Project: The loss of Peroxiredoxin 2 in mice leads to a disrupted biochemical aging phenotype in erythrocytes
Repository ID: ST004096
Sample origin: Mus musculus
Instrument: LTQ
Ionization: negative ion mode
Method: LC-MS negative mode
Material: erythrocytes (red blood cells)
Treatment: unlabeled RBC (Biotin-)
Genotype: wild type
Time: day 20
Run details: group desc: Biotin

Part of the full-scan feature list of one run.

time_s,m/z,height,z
187,325.8,5.3e3,-
187,329.0,3.3e3,-
187,337.5,1.8e3,-
188,287.7,1.0e4,-
188,289.8,8.5e3,1
188,280.1,3.8e3,-
188,773.4,1.8e3,-
188,302.2,1.7e3,-
188,777.7,1.5e3,1
188,460.9,1.4e3,-
188,303.6,1.1e4,-
188,509.0,1.0e4,1
188,305.7,8.8e3,1
188,511.0,5.2e3,1
188,507.0,5.0e3,1
188,289.0,4.9e3,-
188,305.0,4.1e3,-
188,484.1,3.9e3,-
188,278.1,3.3e3,-
188,327.0,3.0e3,-
188,773.9,2.4e3,-
188,775.9,2.0e3,1
188,344.0,1.6e3,-
188,527.0,1.4e3,1
189,327.9,5.5e3,-
189,647.4,3.5e3,-
189,302.6,3.4e3,-
189,301.1,2.5e3,-
189,648.6,2.4e3,-
189,338.4,1.6e3,-
189,385.1,6.1e3,1
190,409.6,2.2e3,-
190,411.4,2.2e3,-
191,330.6,2.6e3,-
191,411.8,1.4e3,-
191,338.9,1.3e3,-
191,226.2,1.3e3,-
192,462.2,7.8e3,1
192,442.5,1.4e3,-
192,300.6,2.7e3,-
192,362.9,2.4e3,-
192,267.3,2.0e3,-
192,265.2,1.8e3,-
193,266.6,2.3e3,-
193,363.3,1.8e3,-
193,446.0,1.4e3,-
194,286.7,2.1e3,-
194,467.0,1.5e3,-
194,580.9,1.3e3,-
194,691.5,4.3e3,1
194,385.1,3.8e3,-
194,192.2,2.2e3,-
194,580.1,1.5e3,-
194,487.9,1.5e3,-
194,471.0,1.3e3,-
195,474.0,1.6e3,-
195,418.4,1.5e3,-
195,314.5,1.4e3,-
195,272.6,1.8e3,-
195,482.9,1.4e3,-
196,197.1,7.0e3,-
196,234.1,1.8e3,-
196,400.8,1.8e3,-
196,274.2,1.6e3,-
196,202.3,5.3e3,-
196,329.2,2.7e3,-
196,300.9,2.0e3,-
196,340.6,1.6e3,-
196,370.7,1.6e3,-
196,539.7,1.5e3,-
197,331.7,1.4e3,-
197,414.4,1.3e3,-
197,363.2,2.7e3,-
197,204.2,2.0e3,-
197,411.3,1.8e3,-
197,396.7,1.8e3,-
197,408.6,1.8e3,-
197,350.1,1.3e3,-
197,373.0,3.0e3,1
197,240.1,2.6e3,-
198,325.2,1.4e3,-
198,217.1,2.5e3,-
198,526.3,2.4e3,-
198,272.3,1.8e3,-
199,417.5,1.7e3,-
199,437.6,1.5e3,-
199,351.0,1.3e3,-
199,156.5,3.2e3,-
199,418.7,1.7e3,-
199,361.0,1.6e3,-
199,500.6,1.5e3,-
199,520.4,1.5e3,-
200,341.1,1.3e3,-
201,395.0,1.3e3,-
201,208.1,8.0e3,-
201,250.2,1.6e3,-
201,502.5,1.4e3,-
201,683.5,1.4e3,-
201,288.9,1.4e3,-
202,252.1,8.4e3,-
202,331.2,2.0e3,-
202,512.1,1.4e3,-
202,315.4,1.4e3,-
202,459.5,1.3e3,-
202,142.3,3.9e3,-
202,330.6,3.4e3,-
202,430.0,1.7e3,-
202,424.7,1.5e3,-
202,499.0,1.4e3,-
202,372.6,3.1e3,-
202,239.1,2.0e3,-
202,512.9,1.4e3,-
203,209.1,3.2e3,-
203,300.6,2.3e3,-
203,266.4,1.8e3,-
204,208.1,5.6e3,-
204,556.1,1.4e3,1
204,481.1,1.3e3,1
204,313.2,6.4e3,-
204,286.6,2.4e3,-
204,370.7,2.0e3,-
204,439.6,1.9e3,-
204,435.6,1.5e3,-
205,400.8,1.8e3,-
205,412.2,1.3e3,-
205,258.3,1.5e3,-
206,432.2,6.8e3,1
206,434.4,2.5e3,-
206,589.7,1.3e3,-
206,224.1,2.0e3,-
206,298.6,1.6e3,-
206,274.2,1.4e3,-
206,392.7,1.4e3,-
206,350.0,1.3e3,-
207,350.6,2.3e3,-
207,261.1,1.8e3,-
207,240.2,2.7e3,-
207,460.1,1.5e3,-
207,456.3,2.3e3,-
208,252.5,1.7e3,-
208,823.6,1.6e3,-
208,327.6,1.4e3,-
208,300.2,2.0e3,-
208,260.9,1.9e3,-
208,367.3,1.6e3,-
209,226.2,2.0e3,-
209,303.3,1.7e3,-
209,339.5,1.7e3,-
209,482.5,1.5e3,-
209,517.7,1.5e3,-
209,363.6,1.4e3,-
209,384.5,1.4e3,-
209,397.9,1.3e3,-
210,311.3,2.4e3,-
210,329.1,1.9e3,-
210,246.0,1.7e3,-
210,485.9,1.4e3,-
210,394.9,1.4e3,-
210,418.0,2.4e3,-
210,440.1,2.2e3,-
210,268.4,2.2e3,-
210,431.4,1.6e3,-
210,441.6,1.5e3,-
211,287.1,2.5e3,-
211,378.6,1.4e3,-
211,540.5,1.4e3,-
211,585.5,1.5e3,-
211,296.3,1.3e3,-
212,312.2,2.6e3,-
212,434.3,1.9e3,-
212,206.2,1.9e3,-
212,144.3,8.4e3,-
212,313.2,3.4e3,-
212,440.5,2.6e3,-
212,339.3,1.5e3,-
212,342.5,1.5e3,-
212,441.3,2.3e3,-
212,299.3,2.0e3,-
212,326.4,1.6e3,-
213,202.3,4.8e3,-
213,477.2,1.6e3,-
213,434.7,1.6e3,-
213,524.3,1.4e3,-
213,476.4,2.7e3,-
213,953.3,2.0e3,-
213,302.9,1.6e3,-
213,717.5,1.4e3,-
214,567.7,2.0e3,1
214,412.4,1.3e3,-
214,312.5,3.6e3,-
214,452.1,1.6e3,-
215,221.1,3.7e3,-
215,417.1,1.7e3,-
215,263.0,1.7e3,-
215,345.2,1.5e3,-
215,449.7,1.5e3,-
215,636.3,1.4e3,-
215,500.4,1.3e3,-
215,228.3,6.6e3,-
215,301.1,1.9e3,-
216,343.2,1.6e3,-
216,560.5,1.5e3,-
216,518.4,1.4e3,-
216,313.5,1.3e3,-
216,469.1,5.4e3,1
216,329.4,2.9e3,-
216,439.2,1.4e3,-
216,456.8,1.3e3,-
216,348.8,1.3e3,-
217,612.4,1.4e3,-
217,338.5,1.4e3,-
217,391.1,1.3e3,-
217,310.4,2.0e3,-
217,482.4,1.4e3,-
217,374.0,1.3e3,-
217,512.9,3.4e3,-
217,259.1,2.0e3,-
217,370.7,1.7e3,-
218,328.4,3.9e3,-
218,224.1,3.5e3,-
218,434.4,1.9e3,-
218,505.6,1.9e3,-
218,273.2,1.9e3,-
218,511.7,1.7e3,-
218,272.2,1.7e3,-
218,156.2,1.5e3,-
218,400.4,1.5e3,-
218,378.9,1.3e3,-
218,275.0,1.9e3,-
218,502.6,1.7e3,-
218,374.9,1.5e3,-
218,344.1,1.5e3,-
218,276.2,1.4e3,-
219,388.6,2.1e3,-
219,160.2,1.7e3,-
219,386.5,1.7e3,-
219,329.8,1.5e3,-
219,506.3,1.4e3,-
219,325.2,5.5e3,-
219,312.9,2.5e3,-
219,326.4,2.3e3,-
219,632.5,1.7e3,-
220,250.4,3.6e3,-
220,272.9,2.4e3,-
220,264.7,1.5e3,-
220,465.8,1.4e3,-
220,314.9,1.9e3,-
220,523.9,1.6e3,-
220,300.6,1.6e3,-
220,366.4,1.6e3,-
220,459.4,1.4e3,-
220,684.5,1.4e3,-
220,476.2,1.3e3,-
221,417.9,1.8e3,-
221,373.6,1.7e3,-
221,416.2,1.4e3,-
221,584.9,1.5e3,-
222,257.3,3.5e3,-
222,260.8,1.4e3,-
222,316.6,3.0e3,-
222,713.8,1.6e3,-
222,262.5,1.5e3,-
222,540.0,1.5e3,-
222,418.4,3.0e3,-
222,280.4,2.0e3,-
222,266.1,1.6e3,-
222,234.2,1.5e3,-
222,416.6,1.5e3,-
223,226.2,2.2e3,-
223,488.6,1.5e3,-
223,414.5,1.4e3,-
223,484.8,1.3e3,-
223,476.7,1.3e3,-
223,484.5,2.0e3,-
223,728.4,1.4e3,-
223,402.8,1.4e3,-
223,370.4,1.4e3,-
223,274.3,1.4e3,-
224,252.2,1.4e3,-
224,449.5,1.4e3,-
224,339.1,1.3e3,-
224,456.8,2.0e3,-
225,434.0,1.6e3,-
225,321.6,1.6e3,-
225,432.8,1.5e3,-
225,562.5,1.3e3,1
226,370.9,1.8e3,-
226,430.8,1.5e3,-
226,343.2,1.8e3,-
227,207.1,2.9e3,-
227,250.2,2.2e3,-
227,440.0,2.1e3,-
227,329.5,2.0e3,-
227,455.7,1.7e3,-
227,373.5,1.6e3,-
227,248.1,1.3e3,-
227,328.6,3.2e3,-
227,302.3,1.9e3,-
228,301.1,5.2e3,-
228,400.9,3.5e3,-
228,362.5,2.5e3,-
228,327.3,2.1e3,-
228,509.8,1.5e3,-
228,406.9,1.4e3,-
228,413.5,1.4e3,-
228,426.9,1.4e3,-
228,395.8,1.3e3,-
228,513.5,1.3e3,-
228,418.7,1.9e3,-
228,390.5,1.6e3,-
228,454.3,1.6e3,-
228,408.4,1.5e3,-
228,345.0,1.5e3,-
228,462.5,1.4e3,-
228,391.6,1.4e3,-
228,204.1,4.5e3,-
228,300.4,2.6e3,-
228,417.0,2.1e3,-
228,438.8,1.4e3,-
228,639.7,1.4e3,-
229,343.9,2.7e3,-
229,549.0,1.8e3,-
229,502.6,1.5e3,-
229,274.1,1.5e3,-
229,308.1,1.5e3,-
229,409.2,1.4e3,-
229,500.3,2.1e3,-
229,456.5,1.6e3,-
229,475.4,1.5e3,-
229,501.5,1.3e3,-
230,440.4,3.9e3,1
230,342.9,2.2e3,-
230,403.2,1.3e3,-
230,490.5,1.3e3,-
230,332.9,2.1e3,-
230,466.2,1.5e3,-
230,407.5,1.5e3,-
230,396.6,1.5e3,-
231,372.2,3.1e3,-
231,329.3,2.9e3,-
231,315.3,1.6e3,-
231,348.2,1.4e3,-
231,416.7,1.9e3,-
231,524.4,1.9e3,-
231,347.1,1.4e3,-
231,363.1,1.4e3,-
231,374.6,1.4e3,-
231,386.6,1.4e3,-
231,478.3,1.3e3,-
232,313.3,3.8e3,-
232,326.5,3.3e3,-
232,328.5,3.2e3,-
232,309.0,1.9e3,-
232,456.1,1.7e3,-
232,305.1,1.6e3,-
232,330.6,2.6e3,-
232,314.2,1.7e3,-
232,439.3,1.5e3,-
232,408.0,1.4e3,-
232,324.6,1.4e3,-
232,553.6,1.4e3,-
233,412.1,1.9e3,-
233,464.4,1.7e3,-
233,470.5,1.5e3,-
233,437.3,1.4e3,-
233,350.6,2.8e3,-
233,249.2,2.4e3,-
233,156.2,2.0e3,-
233,498.7,1.7e3,-
233,618.6,1.7e3,-
233,394.8,1.6e3,-
233,522.1,1.4e3,-
233,266.0,1.4e3,-
233,491.2,1.3e3,-
233,378.5,2.0e3,-
233,216.2,1.9e3,-
233,426.0,1.6e3,-
233,392.2,1.3e3,-
234,513.5,2.0e3,-
234,396.4,1.9e3,-
234,344.6,1.9e3,-
234,363.4,1.6e3,-
234,415.6,1.4e3,-
234,495.3,1.3e3,-
234,372.8,3.6e3,-
234,515.2,1.6e3,-
234,247.0,1.5e3,-
234,431.9,1.5e3,-
234,536.6,1.3e3,-
235,418.3,4.0e3,1
235,325.3,2.0e3,-
235,398.6,2.0e3,-
235,374.1,1.8e3,-
235,386.2,1.7e3,-
235,523.8,1.6e3,-
235,287.4,1.4e3,-
235,381.5,1.3e3,-
235,433.5,1.7e3,-
235,309.3,1.6e3,-
235,414.4,1.6e3,-
